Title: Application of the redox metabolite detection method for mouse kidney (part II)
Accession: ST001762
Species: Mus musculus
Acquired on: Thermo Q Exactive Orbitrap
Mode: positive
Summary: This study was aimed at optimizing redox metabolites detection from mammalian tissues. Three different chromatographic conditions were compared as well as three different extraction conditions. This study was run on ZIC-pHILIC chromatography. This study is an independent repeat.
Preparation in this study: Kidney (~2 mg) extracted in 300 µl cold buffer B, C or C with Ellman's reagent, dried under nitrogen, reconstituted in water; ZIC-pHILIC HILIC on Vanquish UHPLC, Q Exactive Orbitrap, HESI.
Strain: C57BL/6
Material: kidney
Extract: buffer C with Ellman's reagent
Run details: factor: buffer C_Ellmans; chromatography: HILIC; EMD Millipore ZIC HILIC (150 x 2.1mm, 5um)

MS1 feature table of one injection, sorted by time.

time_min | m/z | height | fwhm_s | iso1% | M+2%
5.58 | 354.285 | 6.5e4 | 28 | - | -
5.58 | 429.159 | 6.4e4 | 7 | - | -
5.60 | 442.209 | 8.9e5 | 18 | 20 | -
5.60 | 528.246 | 4.4e5 | 13 | 26 | -
5.60 | 144.096 | 3.2e5 | 16 | - | -
5.60 | 320.045 | 2.7e5 | 19 | - | -
5.60 | 441.213 | 2.4e5 | 18 | - | -
5.60 | 522.111 | 1.8e5 | 15 | - | -
5.60 | 335.138 | 1.7e5 | 19 | - | -
5.60 | 310.130 | 1.6e5 | 21 | - | -
5.60 | 241.999 | 1.6e5 | 19 | - | -
5.60 | 163.060 | 1.3e5 | 22 | - | -
5.60 | 635.022 | 1.1e5 | 21 | - | -
5.60 | 527.249 | 1.1e5 | 12 | - | -
5.60 | 418.136 | 1.1e5 | 13 | - | -
5.60 | 133.099 | 8.6e4 | 16 | - | -
5.60 | 576.410 | 7.6e4 | 29 | - | -
5.60 | 258.082 | 7.4e4 | 22 | - | -
5.60 | 500.214 | 6.7e4 | 7 | - | -
5.60 | 281.086 | 6.4e4 | 7 | - | -
5.60 | 256.263 | 6.4e4 | 10 | - | -
5.60 | 362.121 | 6.2e4 | 9 | - | -
5.62 | 558.221 | 8.8e5 | 12 | 22 | -
5.62 | 414.178 | 8.0e5 | 13 | 24 | -
5.62 | 259.103 | 6.7e5 | 21 | 11 | -
5.62 | 316.086 | 6.0e5 | 22 | - | -
5.62 | 219.170 | 4.5e5 | 12 | - | -
5.62 | 226.118 | 2.3e5 | 28 | - | -
5.62 | 413.181 | 2.2e5 | 16 | - | -
5.62 | 557.224 | 2.2e5 | 12 | - | -
5.62 | 676.209 | 1.9e5 | 22 | 41 | -
5.62 | 196.060 | 1.9e5 | 37 | - | -
5.62 | 315.090 | 1.9e5 | 12 | - | -
5.62 | 132.096 | 1.8e5 | 13 | - | -
5.62 | 399.019 | 1.6e5 | 22 | - | -
5.62 | 261.121 | 1.3e5 | 18 | - | -
5.62 | 138.116 | 1.1e5 | 19 | - | -
5.62 | 343.122 | 1.0e5 | 22 | - | -
5.62 | 159.077 | 8.0e4 | 22 | - | -
5.65 | 144.109 | 2.7e5 | 15 | - | -
5.65 | 228.098 | 1.6e5 | 47 | - | -
5.65 | 132.108 | 1.5e5 | 10 | - | -
5.65 | 127.039 | 1.3e5 | 23 | - | -
5.65 | 251.100 | 9.2e4 | 12 | - | -
5.65 | 186.196 | 8.3e4 | 7 | - | -
5.65 | 252.997 | 8.2e4 | 31 | - | -
5.65 | 166.107 | 7.8e4 | 12 | - | -
5.65 | 684.203 | 7.7e4 | 26 | - | -
5.65 | 356.229 | 7.4e4 | 23 | - | -
5.65 | 380.241 | 7.3e4 | 25 | - | -
5.65 | 135.080 | 6.3e4 | 22 | - | -
5.67 | 344.118 | 3.6e5 | 22 | - | -
5.67 | 92.110 | 1.8e5 | 21 | - | -
5.67 | 134.106 | 9.9e4 | 18 | - | -
5.67 | 421.322 | 7.6e4 | 37 | - | -
5.70 | 162.095 | 1.7e5 | 7 | - | -
5.72 | 471.153 | 1.8e5 | 12 | - | -
5.72 | 427.109 | 1.6e5 | 16 | - | -
5.72 | 230.096 | 1.1e5 | 45 | - | -
5.72 | 589.123 | 1.0e5 | 7 | - | -
5.75 | 184.058 | 8.8e5 | 23 | - | -
5.75 | 205.119 | 3.4e5 | 10 | - | -
5.75 | 215.102 | 1.6e5 | 9 | - | -
5.75 | 155.082 | 1.4e5 | 16 | - | -
5.75 | 86.060 | 1.0e5 | 32 | - | -
5.77 | 162.020 | 5.1e5 | 10 | - | -
5.77 | 415.266 | 3.1e5 | 15 | - | -
5.77 | 162.056 | 2.3e5 | 12 | - | -
5.77 | 184.064 | 1.6e5 | 9 | - | -
5.77 | 115.123 | 1.4e5 | 9 | - | -
5.77 | 73.065 | 7.0e4 | 13 | - | -
5.80 | 144.065 | 8.2e5 | 25 | - | -
5.80 | 119.085 | 7.2e5 | 15 | - | -
5.80 | 102.091 | 2.2e5 | 10 | - | -
5.80 | 152.071 | 2.1e5 | 18 | - | -
5.80 | 284.099 | 1.7e5 | 7 | - | -
5.80 | 123.040 | 1.2e5 | 16 | - | -
5.82 | 205.120 | 8.5e5 | 13 | - | -
5.82 | 709.024 | 2.4e5 | 26 | - | -
5.82 | 372.066 | 1.5e5 | 13 | - | -
5.82 | 778.249 | 1.3e5 | 9 | - | -
5.84 | 202.119 | 9.5e5 | 19 | - | -
5.84 | 206.040 | 7.0e5 | 23 | - | -
5.84 | 342.177 | 5.4e5 | 19 | - | -
5.84 | 373.062 | 4.5e5 | 26 | - | -
5.84 | 272.143 | 3.4e5 | 25 | - | -
5.84 | 194.085 | 3.0e5 | 20 | - | -
5.84 | 112.050 | 2.7e5 | 13 | - | -
5.84 | 184.064 | 2.1e5 | 9 | - | -
5.84 | 309.042 | 2.0e5 | 9 | - | -
5.84 | 127.061 | 1.9e5 | 13 | - | -
5.87 | 85.028 | 9.5e5 | 20 | - | -
5.87 | 219.174 | 3.3e5 | 188 | - | -
5.87 | 351.095 | 2.2e5 | 20 | - | -
5.87 | 113.107 | 2.0e5 | 7 | - | -
5.89 | 205.121 | 9.3e5 | 7 | - | -
5.89 | 204.136 | 9.3e5 | 16 | - | -
5.89 | 204.139 | 4.3e5 | 18 | - | -
5.89 | 777.245 | 3.6e5 | 16 | - | -
5.89 | 353.121 | 2.6e5 | 235 | - | -
5.89 | 534.131 | 1.8e5 | 15 | - | -
5.92 | 204.110 | 9.8e5 | 16 | - | -
5.92 | 137.051 | 8.7e5 | 25 | - | -
5.92 | 137.041 | 6.6e5 | 25 | - | -
5.92 | 308.047 | 3.0e5 | 29 | - | -
5.92 | 191.175 | 2.4e5 | 22 | - | -
5.92 | 195.102 | 2.0e5 | 130 | - | -
5.92 | 297.058 | 1.5e5 | 15 | - | -
5.94 | 162.099 | 4.0e5 | 12 | - | -
5.94 | 356.279 | 3.0e5 | 182 | - | -
5.94 | 303.191 | 2.8e5 | 13 | - | -
5.97 | 162.085 | 8.7e5 | 25 | - | -
5.97 | 575.125 | 8.5e5 | 22 | 24 | -
5.97 | 462.146 | 3.7e5 | 72 | - | -
5.97 | 251.185 | 2.0e5 | 60 | - | -
5.99 | 233.113 | 4.8e5 | 23 | - | -
5.99 | 162.088 | 4.3e5 | 13 | - | -
5.99 | 362.217 | 3.8e5 | 6 | - | -
5.99 | 567.137 | 3.4e5 | 9 | - | -
6.02 | 232.129 | 4.2e5 | 19 | - | -
6.02 | 163.076 | 2.6e5 | 12 | - | -
6.02 | 188.092 | 2.0e5 | 9 | - | -
6.04 | 270.085 | 8.1e5 | 23 | - | -
6.04 | 137.050 | 5.5e5 | 23 | - | -
6.04 | 123.055 | 4.9e5 | 21 | - | -
6.04 | 137.088 | 2.3e5 | 22 | - | -
6.06 | 400.183 | 4.9e5 | 12 | - | -
6.06 | 287.160 | 3.1e5 | 10 | - | -
6.06 | 561.156 | 3.1e5 | 20 | - | -
6.06 | 176.139 | 2.9e5 | 25 | - | -
6.06 | 678.290 | 2.3e5 | 18 | 99 | -
6.06 | 92.110 | 2.2e5 | 16 | - | -
6.06 | 213.098 | 2.0e5 | 20 | - | -
6.06 | 309.042 | 1.9e5 | 22 | - | -
6.09 | 210.061 | 3.5e5 | 35 | - | -
6.09 | 358.143 | 3.3e5 | 13 | - | -
6.09 | 236.162 | 2.8e5 | 10 | - | -
6.09 | 297.144 | 2.0e5 | 18 | - | -
6.11 | 418.139 | 5.1e5 | 12 | - | -
6.11 | 268.090 | 3.4e5 | 15 | - | -
6.11 | 174.113 | 3.1e5 | 19 | - | -
6.11 | 140.068 | 2.7e5 | 23 | - | -
6.11 | 758.569 | 1.9e5 | 41 | - | -
6.11 | 257.147 | 1.6e5 | 10 | - | -
6.14 | 372.151 | 4.6e5 | 13 | - | -
6.14 | 440.943 | 2.8e5 | 19 | - | -
6.14 | 135.027 | 2.3e5 | 15 | - | -
6.14 | 497.134 | 2.2e5 | 13 | - | -
6.14 | 391.026 | 1.9e5 | 15 | - | -
6.16 | 118.076 | 8.4e5 | 9 | - | -
6.16 | 246.108 | 7.5e5 | 13 | - | -
6.16 | 218.139 | 6.2e5 | 21 | - | -
6.16 | 448.363 | 1.9e5 | 43 | - | -
6.16 | 236.222 | 1.8e5 | 92 | - | -
6.16 | 350.156 | 1.8e5 | 13 | - | -
6.19 | 118.226 | 3.2e5 | 19 | - | -
6.19 | 610.184 | 1.8e5 | 13 | - | -
6.19 | 151.058 | 1.7e5 | 15 | - | -
6.21 | 369.428 | 1.8e5 | 30 | - | -
6.21 | 158.117 | 1.4e5 | 13 | - | -
6.21 | 90.055 | 1.3e5 | 21 | - | -
6.24 | 104.053 | 7.8e5 | 16 | - | -
6.24 | 479.149 | 2.5e5 | 6 | - | -
6.24 | 283.129 | 2.4e5 | 29 | - | -
6.24 | 333.334 | 1.9e5 | 58 | - | -
6.24 | 332.134 | 1.7e5 | 9 | - | -
6.24 | 399.251 | 1.6e5 | 97 | - | -
6.24 | 360.201 | 1.1e5 | 22 | - | -
6.24 | 261.242 | 1.1e5 | 48 | - | -
6.24 | 87.026 | 1.0e5 | 10 | - | -
6.26 | 234.145 | 8.4e5 | 15 | - | -
6.26 | 387.176 | 6.2e5 | 15 | - | -
6.26 | 102.055 | 3.6e5 | 25 | - | -
6.26 | 330.008 | 1.9e5 | 21 | - | -
6.26 | 434.335 | 1.9e5 | 22 | - | -
6.26 | 807.573 | 1.8e5 | 80 | - | -
6.26 | 434.099 | 1.1e5 | 10 | - | -
6.26 | 193.054 | 1.1e5 | 10 | - | -
6.26 | 292.150 | 9.7e4 | 9 | - | -
6.26 | 357.283 | 7.6e4 | 16 | - | -
6.28 | 172.060 | 9.3e5 | 15 | - | -
6.28 | 118.122 | 6.4e5 | 10 | - | -
6.28 | 359.145 | 6.1e5 | 15 | - | -
6.28 | 128.107 | 1.4e5 | 36 | - | -
6.28 | 89.060 | 1.2e5 | 21 | - | -
6.28 | 491.170 | 1.2e5 | 6 | - | -
6.28 | 101.017 | 1.2e5 | 77 | - | -
6.28 | 72.081 | 1.0e5 | 10 | - | -
6.31 | 171.076 | 2.6e5 | 18 | - | -
6.31 | 227.079 | 2.4e5 | 15 | - | -
6.31 | 407.269 | 2.0e5 | 71 | - | -
6.31 | 420.198 | 1.9e5 | 31 | - | -
6.31 | 227.043 | 1.7e5 | 10 | - | -
6.31 | 786.600 | 1.4e5 | 7 | - | -
6.31 | 150.052 | 1.3e5 | 9 | - | -
6.31 | 820.267 | 1.3e5 | 7 | - | -
6.31 | 235.913 | 1.1e5 | 34 | - | -
6.31 | 341.136 | 7.8e4 | 7 | - | -
6.31 | 214.191 | 7.8e4 | 13 | - | -
6.31 | 101.060 | 6.8e4 | 15 | - | -
6.33 | 394.173 | 3.4e5 | 15 | - | -
6.33 | 286.140 | 3.0e5 | 19 | - | -
6.33 | 867.191 | 2.7e5 | 21 | 37 | -
6.33 | 447.347 | 1.7e5 | 104 | - | -
6.33 | 342.118 | 1.7e5 | 9 | - | -
6.33 | 243.053 | 1.6e5 | 10 | - | -
6.33 | 765.227 | 1.4e5 | 13 | - | -
6.33 | 170.970 | 9.9e4 | 6 | - | -
6.36 | 161.092 | 3.8e5 | 25 | - | -
6.36 | 160.018 | 1.4e5 | 13 | - | -
6.36 | 372.066 | 1.3e5 | 37 | - | -
6.36 | 318.191 | 1.3e5 | 15 | - | -
6.36 | 210.196 | 1.2e5 | 28 | - | -
6.36 | 364.100 | 1.1e5 | 9 | - | -
6.36 | 191.111 | 8.1e4 | 37 | - | -
6.36 | 506.053 | 7.9e4 | 16 | - | -
6.36 | 270.145 | 7.9e4 | 9 | - | -
6.38 | 361.016 | 5.1e5 | 15 | - | -
6.38 | 236.998 | 1.5e5 | 46 | - | -
6.38 | 406.074 | 1.4e5 | 18 | - | -
6.38 | 464.374 | 1.3e5 | 94 | - | -
6.38 | 382.998 | 1.1e5 | 13 | - | -
6.38 | 160.120 | 8.8e4 | 16 | - | -
6.38 | 378.042 | 8.5e4 | 9 | - | -
6.38 | 272.125 | 7.1e4 | 10 | - | -
6.41 | 315.166 | 1.0e5 | 42 | - | -
6.41 | 333.202 | 9.3e4 | 15 | - | -
6.43 | 316.175 | 3.9e5 | 19 | 21 | -
6.43 | 406.209 | 3.6e5 | 19 | 31 | -
6.43 | 203.103 | 2.9e5 | 21 | - | -
6.43 | 251.069 | 2.8e5 | 16 | - | -
6.43 | 339.264 | 2.6e5 | 144 | - | -
6.43 | 212.104 | 2.0e5 | 18 | - | -
6.43 | 248.007 | 1.7e5 | 82 | - | -
6.43 | 209.154 | 1.3e5 | 94 | - | -
6.43 | 288.144 | 1.2e5 | 15 | - | -
6.43 | 150.113 | 1.0e5 | 92 | - | -
6.43 | 152.071 | 9.5e4 | 18 | - | -
6.43 | 138.064 | 8.3e4 | 12 | - | -
6.43 | 143.082 | 7.3e4 | 25 | - | -
6.43 | 123.117 | 6.5e4 | 6 | - | -
6.46 | 203.139 | 4.7e5 | 16 | - | -
6.46 | 176.128 | 4.0e5 | 21 | - | -
6.46 | 361.041 | 2.3e5 | 16 | - | -
6.46 | 251.139 | 2.2e5 | 18 | - | -
6.46 | 311.164 | 2.0e5 | 64 | - | -
6.46 | 445.180 | 1.8e5 | 18 | - | -
6.46 | 114.055 | 1.7e5 | 18 | - | -
6.46 | 258.108 | 1.2e5 | 22 | - | -
6.46 | 205.082 | 1.1e5 | 40 | - | -
6.46 | 512.160 | 9.7e4 | 18 | - | -
6.46 | 232.118 | 9.6e4 | 19 | - | -
6.46 | 128.071 | 8.9e4 | 22 | - | -
6.46 | 145.170 | 8.8e4 | 61 | - | -
6.46 | 231.170 | 7.7e4 | 21 | - | -
6.46 | 538.004 | 7.6e4 | 13 | - | -
6.46 | 343.005 | 6.8e4 | 9 | - | -
6.46 | 186.196 | 6.1e4 | 12 | - | -
6.48 | 147.076 | 2.8e5 | 18 | - | -
6.48 | 129.066 | 2.5e5 | 22 | - | -
6.48 | 158.045 | 1.1e5 | 13 | - | -
6.48 | 231.098 | 8.8e4 | 34 | - | -
6.48 | 93.057 | 8.5e4 | 10 | - | -
6.48 | 319.136 | 6.2e4 | 7 | - | -
6.48 | 156.138 | 6.1e4 | 37 | - | -
6.51 | 284.197 | 3.8e5 | 70 | - | -
6.51 | 201.087 | 2.8e5 | 18 | - | -
6.51 | 199.063 | 2.6e5 | 21 | - | -
6.51 | 146.081 | 2.1e5 | 25 | - | -
6.51 | 171.138 | 1.8e5 | 101 | - | -
6.51 | 136.043 | 1.7e5 | 15 | - | -
6.51 | 240.096 | 1.6e5 | 21 | - | -
6.51 | 517.430 | 1.5e5 | 88 | - | -
6.51 | 391.126 | 9.1e4 | 10 | - | -
6.51 | 759.573 | 9.0e4 | 55 | - | -
6.51 | 250.105 | 8.5e4 | 43 | - | -
6.51 | 322.295 | 7.9e4 | 43 | - | -
6.51 | 813.684 | 7.8e4 | 76 | - | -
6.51 | 326.071 | 7.3e4 | 21 | - | -
6.51 | 180.102 | 6.5e4 | 37 | - | -
6.53 | 267.155 | 8.9e5 | 24 | - | -
6.53 | 119.016 | 7.2e5 | 16 | - | -
6.53 | 423.197 | 6.2e5 | 21 | 21 | -
6.53 | 218.113 | 4.4e5 | 16 | - | -
6.53 | 825.191 | 2.0e5 | 18 | - | -
6.53 | 168.066 | 1.9e5 | 49 | - | -
6.53 | 162.112 | 1.3e5 | 34 | - | -
6.53 | 263.171 | 9.9e4 | 7 | - | -
6.53 | 184.108 | 9.8e4 | 25 | - | -
6.53 | 202.107 | 9.7e4 | 25 | - | -
6.53 | 582.199 | 8.8e4 | 7 | - | -
6.53 | 476.198 | 8.3e4 | 16 | - | -
6.53 | 365.193 | 7.5e4 | 13 | - | -
6.53 | 425.133 | 7.4e4 | 12 | - | -
6.53 | 794.598 | 6.2e4 | 15 | - | -
6.53 | 408.273 | 6.1e4 | 19 | - | -
6.56 | 231.000 | 3.7e5 | 18 | - | -
6.56 | 198.087 | 2.8e5 | 18 | - | -
6.56 | 260.053 | 2.1e5 | 36 | - | -
6.56 | 310.071 | 1.5e5 | 13 | - | -
6.56 | 371.129 | 1.4e5 | 19 | - | -
6.56 | 423.028 | 1.1e5 | 15 | - | -
6.56 | 130.061 | 1.0e5 | 22 | - | -
6.56 | 784.582 | 7.8e4 | 18 | - | -
6.56 | 178.086 | 6.8e4 | 18 | - | -
6.58 | 112.051 | 4.0e5 | 16 | - | -
6.58 | 275.160 | 3.1e5 | 19 | - | -
6.58 | 802.207 | 2.5e5 | 15 | 50 | -
6.58 | 275.123 | 2.5e5 | 22 | - | -
6.58 | 395.048 | 2.0e5 | 13 | - | -
6.58 | 289.175 | 1.9e5 | 16 | - | -
6.58 | 430.109 | 1.7e5 | 13 | - | -
6.58 | 417.029 | 1.6e5 | 12 | - | -
6.58 | 373.066 | 1.3e5 | 12 | - | -
6.58 | 290.100 | 1.3e5 | 13 | - | -
6.58 | 390.073 | 1.2e5 | 16 | - | -
6.58 | 173.092 | 1.2e5 | 24 | - | -
6.58 | 289.212 | 1.0e5 | 15 | - | -
6.58 | 325.160 | 9.8e4 | 25 | - | -
6.58 | 488.185 | 9.3e4 | 16 | - | -
6.58 | 175.108 | 8.4e4 | 22 | - | -
6.58 | 492.405 | 7.9e4 | 34 | - | -
6.58 | 273.000 | 6.3e4 | 9 | - | -
6.61 | 244.092 | 8.9e5 | 19 | 9 | -
6.61 | 508.276 | 6.6e5 | 19 | 27 | -
6.61 | 159.076 | 5.6e5 | 22 | - | -
6.61 | 119.086 | 4.9e5 | 50 | - | -
6.61 | 824.189 | 4.4e5 | 16 | - | -
6.61 | 544.458 | 2.8e5 | 126 | - | -
6.61 | 322.187 | 2.6e5 | 22 | - | -
6.61 | 286.996 | 2.6e5 | 18 | - | -
6.61 | 265.014 | 2.5e5 | 16 | - | -
6.61 | 838.165 | 1.8e5 | 16 | 39 | -
6.61 | 312.992 | 1.5e5 | 16 | - | -
6.61 | 426.199 | 1.5e5 | 18 | - | -
6.61 | 466.204 | 1.5e5 | 16 | - | -
6.61 | 257.113 | 1.5e5 | 18 | - | -
6.61 | 342.213 | 1.4e5 | 25 | - | -
6.61 | 224.992 | 1.4e5 | 16 | - | -
6.61 | 343.161 | 1.4e5 | 16 | - | -
6.61 | 268.158 | 1.1e5 | 24 | - | -
6.61 | 447.116 | 1.0e5 | 25 | - | -
6.61 | 445.010 | 9.7e4 | 16 | - | -
6.61 | 111.055 | 8.5e4 | 18 | - | -
6.61 | 481.153 | 7.3e4 | 15 | - | -
6.61 | 182.081 | 7.0e4 | 19 | - | -
6.61 | 285.200 | 6.8e4 | 42 | - | -
6.61 | 334.974 | 6.6e4 | 12 | - | -
6.63 | 269.113 | 1.8e5 | 34 | - | -
6.63 | 245.161 | 1.5e5 | 19 | - | -
6.63 | 406.182 | 1.5e5 | 37 | 35 | -
6.63 | 126.055 | 1.2e5 | 57 | - | -
6.63 | 465.169 | 1.0e5 | 15 | - | -
6.63 | 115.964 | 9.1e4 | 42 | - | -
6.63 | 245.186 | 6.9e4 | 16 | - | -
6.63 | 358.198 | 6.2e4 | 27 | - | -
6.66 | 249.101 | 7.2e5 | 48 | - | -
6.66 | 266.074 | 1.2e5 | 28 | - | -
6.66 | 228.134 | 8.9e4 | 27 | - | -
6.66 | 457.182 | 8.2e4 | 31 | - | -
6.66 | 273.253 | 8.0e4 | 46 | - | -
6.68 | 318.166 | 9.8e5 | 15 | 14 | -
6.68 | 340.148 | 2.4e5 | 16 | - | -
6.68 | 195.061 | 1.8e5 | 27 | - | -
6.68 | 230.113 | 1.2e5 | 18 | - | -
6.68 | 340.187 | 1.2e5 | 13 | - | -
6.68 | 221.070 | 7.3e4 | 31 | - | -
6.68 | 223.092 | 7.2e4 | 15 | - | -
6.71 | 256.129 | 1.6e5 | 22 | - | -
6.73 | 229.155 | 2.6e5 | 21 | - | -
6.73 | 178.035 | 9.6e4 | 57 | - | -
6.76 | 174.998 | 2.8e5 | 21 | - | -
6.76 | 194.048 | 2.4e5 | 33 | - | -
6.76 | 246.095 | 1.8e5 | 16 | - | -
6.76 | 317.111 | 1.6e5 | 16 | - | -
6.76 | 451.008 | 1.2e5 | 16 | - | -
6.76 | 213.084 | 1.2e5 | 19 | - | -
6.76 | 352.124 | 1.0e5 | 16 | - | -
6.76 | 367.144 | 8.3e4 | 18 | - | -
6.76 | 306.118 | 7.8e4 | 13 | - | -
6.76 | 170.165 | 6.8e4 | 46 | - | -
6.76 | 299.100 | 6.2e4 | 15 | - | -
6.76 | 385.256 | 6.2e4 | 16 | - | -
6.76 | 214.191 | 6.1e4 | 27 | - | -
6.78 | 241.999 | 7.1e5 | 59 | - | -
6.78 | 224.113 | 4.9e5 | 42 | - | -
6.78 | 187.108 | 3.6e5 | 22 | - | -
6.78 | 234.077 | 3.4e5 | 61 | - | -
6.78 | 267.059 | 3.2e5 | 19 | - | -
6.78 | 283.127 | 2.8e5 | 19 | - | -
6.78 | 182.048 | 2.8e5 | 15 | - | -
6.78 | 197.005 | 2.4e5 | 16 | - | -
6.78 | 308.124 | 2.1e5 | 15 | - | -
6.78 | 404.153 | 1.9e5 | 16 | - | -
6.78 | 198.099 | 1.7e5 | 19 | - | -
6.78 | 274.128 | 1.6e5 | 18 | - | -
6.78 | 319.186 | 1.4e5 | 18 | - | -
6.78 | 75.026 | 1.1e5 | 25 | - | -
6.78 | 190.013 | 1.1e5 | 15 | - | -
6.78 | 429.981 | 1.0e5 | 31 | - | -
